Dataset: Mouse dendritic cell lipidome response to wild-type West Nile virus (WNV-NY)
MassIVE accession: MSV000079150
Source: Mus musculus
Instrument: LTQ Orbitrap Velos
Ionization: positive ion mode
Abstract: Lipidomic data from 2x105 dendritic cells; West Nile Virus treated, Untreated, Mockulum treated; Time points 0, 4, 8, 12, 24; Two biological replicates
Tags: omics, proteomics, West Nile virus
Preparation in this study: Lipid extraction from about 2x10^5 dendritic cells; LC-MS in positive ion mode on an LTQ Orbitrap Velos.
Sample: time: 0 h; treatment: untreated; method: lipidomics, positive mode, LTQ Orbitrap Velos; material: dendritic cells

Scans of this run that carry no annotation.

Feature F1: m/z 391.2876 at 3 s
BEGIN PEAKS
113.0437/0.38
148.9818/0.66
167.0300/0.16
261.1917/0.16
279.1051/1.00
346.8746/0.09
373.0856/0.21
374.0127/0.11
END PEAKS

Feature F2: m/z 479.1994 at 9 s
BEGIN PEAKS
369.1404/0.06
393.1470/0.16
423.2318/0.14
449.2136/1.00
END PEAKS

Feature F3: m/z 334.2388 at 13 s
BEGIN PEAKS
194.0291/0.17
234.1781/0.59
249.0410/0.26
249.8821/0.16
261.0427/0.15
289.3378/0.52
292.2486/0.20
292.9553/0.17
316.0664/0.42
317.1242/1.00
END PEAKS

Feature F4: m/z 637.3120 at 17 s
BEGIN PEAKS
337.0258/0.06
393.0894/0.14
525.1844/0.32
581.2479/1.00
637.3108/0.15
END PEAKS

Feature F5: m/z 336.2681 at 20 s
BEGIN PEAKS
223.0398/0.25
238.2104/0.16
248.2151/0.27
264.1301/1.00
280.2200/0.64
291.3197/0.46
301.1784/0.18
304.2167/0.62
318.1868/0.52
319.2596/0.62
END PEAKS

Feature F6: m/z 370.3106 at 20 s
BEGIN PEAKS
138.9933/0.08
195.0382/0.06
198.1143/0.10
199.1171/0.05
200.1196/0.04
220.1327/0.22
328.0858/0.07
334.2378/1.00
352.2058/0.05
361.9623/0.07
END PEAKS

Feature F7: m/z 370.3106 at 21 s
BEGIN PEAKS
220.2414/0.12
293.1578/0.20
294.3068/0.89
312.2011/0.13
325.1758/0.19
329.0067/0.12
334.2111/1.00
335.2449/0.16
352.2445/0.42
353.2157/0.27
END PEAKS

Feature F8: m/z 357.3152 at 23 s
BEGIN PEAKS
172.0705/0.07
265.1623/0.08
269.1716/0.04
294.2158/0.53
301.1347/0.05
312.1722/1.00
339.0684/0.11
340.0872/0.10
END PEAKS

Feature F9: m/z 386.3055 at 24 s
BEGIN PEAKS
275.2701/0.10
276.2166/1.00
293.2935/0.17
294.2567/0.39
323.1711/0.20
339.3586/0.10
340.2917/0.05
341.2297/0.31
368.1664/0.05
369.2000/0.05
END PEAKS

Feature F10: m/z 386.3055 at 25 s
BEGIN PEAKS
276.2382/1.00
292.2705/0.06
293.2309/0.20
294.2665/0.46
323.2778/0.17
339.3652/0.13
341.2699/0.33
368.2942/0.07
369.1524/0.15
END PEAKS

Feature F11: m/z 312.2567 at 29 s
BEGIN PEAKS
212.2159/0.05
267.1862/0.05
276.3366/0.10
277.2761/0.14
280.2086/0.05
294.2119/1.00
295.2049/0.27
END PEAKS

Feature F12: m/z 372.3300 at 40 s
BEGIN PEAKS
116.0533/0.07
140.9917/0.05
147.8921/0.04
160.0309/0.04
220.1328/0.20
244.8021/0.05
334.2375/1.00
336.2509/0.18
357.7515/0.05
363.9615/0.09
END PEAKS

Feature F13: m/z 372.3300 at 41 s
BEGIN PEAKS
200.2355/0.13
242.1902/0.12
259.2913/0.10
309.2141/0.14
327.1745/1.00
334.2088/0.65
336.3059/0.13
354.2156/0.38
355.1611/0.30
356.1383/0.50
END PEAKS

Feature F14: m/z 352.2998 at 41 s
BEGIN PEAKS
152.0690/0.81
153.8358/0.29
180.0889/0.28
248.1623/0.29
282.1623/0.33
292.1189/1.00
334.2280/0.27
END PEAKS

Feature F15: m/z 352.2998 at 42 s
BEGIN PEAKS
210.0504/0.19
252.2027/0.18
294.3087/0.31
295.0948/0.11
296.1519/0.14
307.2810/0.31
308.9217/0.25
315.9534/0.11
334.2075/1.00
335.2429/0.59
END PEAKS

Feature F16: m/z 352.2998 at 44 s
BEGIN PEAKS
166.0470/0.15
196.1270/0.13
289.3042/0.34
292.1349/0.18
294.2550/0.71
306.3509/0.15
307.2425/0.39
316.3590/0.33
334.1922/1.00
335.2964/0.65
END PEAKS

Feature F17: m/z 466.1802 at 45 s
BEGIN PEAKS
381.0959/0.08
410.1089/0.04
420.0390/0.04
421.2430/0.16
448.2549/0.22
449.1920/1.00
449.8854/0.04
END PEAKS

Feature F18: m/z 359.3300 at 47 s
BEGIN PEAKS
185.1875/0.05
210.2408/0.16
240.3027/0.11
295.1400/0.08
296.2699/0.73
300.2195/0.14
313.0940/0.05
314.2162/1.00
341.2406/0.45
342.2664/0.15
END PEAKS

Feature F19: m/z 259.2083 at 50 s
BEGIN PEAKS
159.1449/0.09
161.2043/0.14
175.1971/0.28
185.1587/0.10
189.1537/0.10
215.1103/0.09
227.1327/0.08
231.1440/0.26
241.2132/1.00
242.1624/0.13
END PEAKS

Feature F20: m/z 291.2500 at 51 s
BEGIN PEAKS
151.0207/0.17
179.1615/0.10
235.2131/0.10
245.2162/0.11
255.3139/0.09
256.2161/0.08
263.1066/0.46
273.1508/1.00
274.2733/0.66
275.1372/0.28
END PEAKS

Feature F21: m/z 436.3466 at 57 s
BEGIN PEAKS
229.0741/0.11
323.1330/0.07
323.9673/0.07
325.0060/0.07
391.3087/1.00
392.1941/0.04
418.1580/0.21
419.2770/0.12
END PEAKS

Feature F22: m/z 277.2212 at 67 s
BEGIN PEAKS
137.0519/0.30
141.1486/0.18
165.0805/0.14
193.1351/0.66
231.2467/0.17
242.1950/0.30
245.2263/0.14
249.1741/0.40
259.2028/0.75
260.2039/1.00
END PEAKS

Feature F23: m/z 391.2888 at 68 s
BEGIN PEAKS
113.0440/0.31
148.9504/0.83
167.0042/0.22
261.1340/0.25
279.1890/1.00
299.1698/0.05
328.2159/0.05
346.1767/0.20
373.3160/0.12
382.7234/0.05
END PEAKS

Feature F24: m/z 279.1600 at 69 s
BEGIN PEAKS
149.0319/0.12
205.0175/0.36
219.2084/0.12
223.1433/0.15
233.1211/0.17
243.1746/0.20
247.1014/0.18
251.2074/0.11
261.1245/1.00
262.2443/0.34
END PEAKS

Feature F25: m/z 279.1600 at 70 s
BEGIN PEAKS
123.1055/0.17
148.9874/0.17
204.9896/0.52
223.1737/0.20
233.1669/0.26
244.2222/0.14
247.1591/0.15
251.1328/0.22
261.1570/1.00
262.2228/0.41
END PEAKS

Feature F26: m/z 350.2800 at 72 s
BEGIN PEAKS
250.1682/0.17
262.1733/0.12
290.1696/1.00
291.2409/0.10
292.2705/0.35
318.2321/0.09
320.3628/0.13
332.2278/0.23
333.2415/0.14
350.2765/0.27
END PEAKS

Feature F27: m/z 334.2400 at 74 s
BEGIN PEAKS
194.1372/1.00
302.0569/0.06
316.2751/0.14
317.2423/0.09
END PEAKS

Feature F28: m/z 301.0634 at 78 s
BEGIN PEAKS
227.1627/0.53
240.2660/0.24
245.0372/0.85
255.1924/0.13
257.0538/0.13
259.1977/0.17
263.1858/0.13
269.0990/0.45
283.1450/1.00
284.2210/0.15
END PEAKS

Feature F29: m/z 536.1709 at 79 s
BEGIN PEAKS
149.0461/0.51
167.0570/0.26
221.0859/0.07
223.0657/0.07
225.0443/0.06
281.0535/0.46
299.0641/1.00
344.9790/0.30
359.0309/0.11
415.0399/0.17
END PEAKS

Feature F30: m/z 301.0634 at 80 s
BEGIN PEAKS
205.9280/0.23
227.2243/0.45
240.2052/0.30
244.9192/1.00
245.9145/0.25
251.1465/0.20
255.0823/0.29
269.1931/0.23
283.1129/0.88
284.1261/0.22
END PEAKS
